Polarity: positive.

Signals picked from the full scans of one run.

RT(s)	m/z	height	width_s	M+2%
298	495.136	1.2e1	4	-
298	182.190	4.2e1	3	-
298	143.957	1.5e1	3	-
299	347.077	6.3e1	3	-
300	126.963	1.0e1	9	-
300	597.171	4.5e1	5	-
301	360.230	5.6e1	4	-
301	115.966	2.6e1	6	-
301	193.086	1.4e1	3	-
301	510.236	2.8e1	4	-
301	189.090	2.7e1	3	-
302	569.181	1.6e1	3	-
303	111.984	2.7e1	5	-
303	493.126	2.3e1	3	-
303	171.987	1.4e1	5	-
305	111.986	2.4e1	4	-
305	143.958	1.4e1	3	-
307	552.249	1.6e1	5	-
307	758.148	1.2e1	3	-
308	725.143	3.9e1	5	-
308	139.991	1.4e1	5	-
308	133.099	1.1e1	2	-
309	186.960	6.2e1	14	-
309	114.965	1.6e1	3	-
309	156.968	1.4e1	5	-
310	110.018	2.3e1	18	-
311	111.519	1.3e1	16	-
312	145.926	1.4e1	3	-
312	142.974	1.1e1	4	-
312	139.978	1.1e1	3	-
313	115.964	1.5e1	11	-
313	169.977	2.4e1	9	-
313	303.877	1.2e1	4	-
314	100.509	1.6e1	12	-
314	112.959	1.5e1	3	-
315	159.963	1.8e1	2	-
315	112.016	2.9e1	34	-
316	859.186	2.9e1	3	-
316	145.931	1.6e1	5	-
317	605.090	2.1e1	3	-
317	139.986	1.9e1	3	-
317	876.107	1.3e1	2	-
318	633.076	5.5e1	3	-
318	494.810	2.3e1	3	-
319	590.082	3.3e1	5	-
319	158.001	1.4e1	5	-
320	845.203	6.1e1	3	-
321	787.200	1.7e1	5	-
321	114.975	1.3e1	5	-
321	191.145	2.8e1	3	-
321	110.017	2.1e1	4	-
321	133.099	2.0e1	4	-
321	184.982	1.8e1	5	-
322	159.961	1.6e1	5	-
322	177.056	1.5e1	4	-
322	100.505	1.8e1	5	-
324	186.956	6.1e1	5	-
324	110.020	1.8e1	3	-
324	156.966	1.5e1	5	-
324	145.925	1.4e1	4	-
325	757.191	1.6e1	4	-
326	114.973	1.3e1	3	-
326	685.183	1.1e1	4	-
328	186.960	4.9e1	4	-
328	171.991	2.5e1	16	-
328	112.962	1.4e1	5	-
329	111.985	2.7e1	7	-
329	158.001	1.1e1	5	-
331	964.280	1.1e1	3	-
332	714.202	4.8e1	3	-
332	736.221	4.7e1	3	-
332	177.051	2.9e1	4	-
332	154.988	2.2e1	14	-
332	671.185	2.5e1	4	-
333	114.973	1.4e1	6	-
333	715.192	5.2e1	4	-
333	169.977	2.0e1	2	-
333	771.233	1.1e1	4	-
334	802.225	4.8e1	4	-
334	100.509	2.1e1	13	-
334	112.955	1.6e1	3	-
334	317.254	2.0e1	2	-
334	156.963	1.7e1	7	-
334	171.996	1.5e1	4	-
336	158.003	1.3e1	5	-
337	110.016	2.6e1	14	-
337	171.989	1.6e1	5	-
339	241.885	2.2e1	5	-
339	154.998	1.7e1	5	-
340	802.233	6.2e1	4	-
340	110.019	2.7e1	11	-
340	325.121	1.8e1	5	-
341	567.165	3.2e1	3	-
342	141.959	6.4e1	23	-
342	145.927	1.7e1	3	-
342	493.124	2.5e1	4	-
342	171.995	2.2e1	6	-
343	111.518	1.4e1	13	-
345	771.211	5.8e1	4	-
345	115.965	3.0e1	9	-
346	186.960	5.6e1	7	-
346	143.960	1.4e1	6	-
347	100.509	1.9e1	12	-
347	111.984	2.9e1	11	-
347	131.967	1.2e1	3	-
348	186.956	5.5e1	8	-
348	659.161	1.6e1	2	-
348	493.144	1.5e1	4	-
349	154.993	2.2e1	10	-
349	112.959	2.1e1	9	-
349	149.949	1.9e1	5	-
349	805.219	1.7e1	3	-
349	241.880	1.5e1	5	-
349	745.188	6.6e1	3	-
349	114.971	1.5e1	12	-
350	745.201	5.8e1	5	-
350	131.972	1.1e1	4	-
350	171.994	1.7e1	6	-
351	158.003	1.2e1	6	-
353	115.963	2.3e1	4	-
353	159.962	1.7e1	6	-
354	139.037	4.7e1	4	-
354	477.233	3.6e1	3	-
354	237.954	5.2e1	4	-
354	121.030	2.6e1	4	-
354	278.981	2.3e1	3	-
355	329.978	3.9e1	4	-
355	111.985	3.1e1	5	-
356	115.966	2.1e1	8	-
356	689.204	1.9e1	4	-
357	126.957	1.1e1	7	-
357	139.981	1.4e1	3	-
358	182.973	2.6e1	5	-
358	746.209	3.9e1	4	-
358	169.977	2.5e1	10	-
358	258.879	1.1e1	4	-
359	145.929	1.5e1	7	-
359	303.882	1.2e1	5	-
360	186.955	6.5e1	4	-
360	211.137	2.5e1	3	-
361	114.075	1.3e1	3	-
361	158.007	1.1e1	6	-
362	111.987	3.0e1	4	-
362	186.960	6.2e1	3	-
362	890.319	2.7e1	3	-
363	481.318	3.0e1	3	-
363	110.019	2.7e1	16	-
363	631.163	2.4e1	5	-
363	639.333	1.3e1	4	-
363	699.186	6.2e1	4	-
363	139.986	2.1e1	6	-
364	236.944	1.2e1	3	-
365	690.213	1.9e1	5	-
365	159.967	1.7e1	8	-
366	671.180	1.4e1	5	-
366	171.994	1.9e1	12	-
366	112.517	1.0e1	3	-
367	689.212	5.1e1	5	-
367	159.961	1.9e1	3	-
367	117.936	1.2e1	8	-
368	629.131	6.4e1	4	-
368	141.960	6.4e1	9	-
368	630.145	2.6e1	4	-
368	157.999	1.1e1	8	-
369	149.952	1.4e1	5	-
370	169.981	2.2e1	5	-
370	115.966	2.1e1	7	-
370	258.887	1.4e1	8	-
371	145.926	1.4e1	4	-
373	478.145	1.6e1	4	-
374	143.957	1.5e1	9	-
375	100.508	1.9e1	6	-
376	241.886	2.1e1	5	-
376	149.950	1.5e1	4	-
376	527.149	1.1e1	4	-
377	689.201	4.7e1	5	-
377	110.016	2.8e1	16	-
377	182.971	2.6e1	5	-
377	690.231	1.8e1	5	-
378	179.141	3.5e1	3	-
378	161.135	1.6e1	4	-
379	430.133	6.3e1	4	-
379	141.961	6.2e1	8	-
379	714.292	4.7e1	3	-
379	257.228	4.4e1	3	-
379	463.301	1.8e1	3	-
379	643.381	2.0e1	4	-
379	126.959	1.2e1	4	-
379	593.271	1.1e1	2	-
380	149.956	1.2e1	3	-
381	145.940	1.3e1	3	-
382	159.964	1.7e1	9	-
383	110.019	2.0e1	5	-
383	303.879	1.3e1	5	-
383	169.977	2.8e1	12	-
386	100.507	2.1e1	9	-
387	182.976	2.4e1	5	-
387	143.962	2.1e1	8	-
388	141.960	6.1e1	9	-
388	112.015	4.1e1	37	-
